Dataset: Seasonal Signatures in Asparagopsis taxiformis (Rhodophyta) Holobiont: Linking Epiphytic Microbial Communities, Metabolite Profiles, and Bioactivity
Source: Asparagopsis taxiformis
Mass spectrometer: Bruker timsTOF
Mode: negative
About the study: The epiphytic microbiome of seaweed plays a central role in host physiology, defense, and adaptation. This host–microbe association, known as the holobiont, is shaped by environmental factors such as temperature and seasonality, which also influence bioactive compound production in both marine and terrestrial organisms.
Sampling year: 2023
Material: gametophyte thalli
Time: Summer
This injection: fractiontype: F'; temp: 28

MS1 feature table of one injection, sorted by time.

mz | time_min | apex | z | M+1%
389.3097 | 10.41 | 1.3e5 | 1 | 28
375.2941 | 10.44 | 8.5e4 | 1 | 28
367.3584 | 10.44 | 8.7e3 | 1 | 31
365.3433 | 10.44 | 6.7e3 | 1 | 25
323.2962 | 10.46 | 1.4e4 | 1 | 25
443.3537 | 10.46 | 6.1e3 | - | -
297.2805 | 10.50 | 9.6e4 | 1 | 21
700.3247 | 10.50 | 3.7e4 | 1 | 30
681.4127 | 10.50 | 8.0e3 | 1 | 47
686.3092 | 10.52 | 8.9e4 | 1 | 31
216.8333 | 10.52 | 1.5e4 | - | -
699.4229 | 10.52 | 1.4e4 | 1 | 43
676.2779 | 10.52 | 6.9e3 | 1 | 29
475.3225 | 10.55 | 6.3e3 | - | -
329.2887 | 10.58 | 9.3e4 | 1 | 25
669.4108 | 10.61 | 5.9e3 | - | -
668.3184 | 10.64 | 1.2e4 | 1 | 33
293.1765 | 10.64 | 5.8e3 | - | -
720.2948 | 10.69 | 6.2e3 | 1 | 37
112.9858 | 10.72 | 2.3e4 | - | -
943.1387 | 10.72 | 2.1e4 | 1 | 36
695.4281 | 10.72 | 1.9e4 | 1 | 42
725.4397 | 10.72 | 1.4e4 | 1 | 48
941.1396 | 10.72 | 1.3e4 | 1 | 42
623.4532 | 10.72 | 1.0e4 | - | -
409.3116 | 10.72 | 1.0e4 | - | -
797.2820 | 10.72 | 6.4e3 | - | -
459.3276 | 10.72 | 6.1e3 | - | -
687.5791 | 10.75 | 1.3e5 | 1 | 52
326.2708 | 10.75 | 1.6e4 | 1 | 25
831.6758 | 10.75 | 1.1e4 | 1 | 59
663.4884 | 10.75 | 7.0e3 | 1 | 52
715.6101 | 10.75 | 6.4e3 | - | -
832.3237 | 10.75 | 6.2e3 | 1 | 42
711.4226 | 10.75 | 6.2e3 | 1 | 57
519.3912 | 10.78 | 3.0e5 | 1 | 38
505.3327 | 10.78 | 1.3e4 | - | -
423.4212 | 10.78 | 8.9e3 | 1 | 33
713.4389 | 10.85 | 1.4e5 | 1 | 40
172.9107 | 10.85 | 1.4e4 | - | -
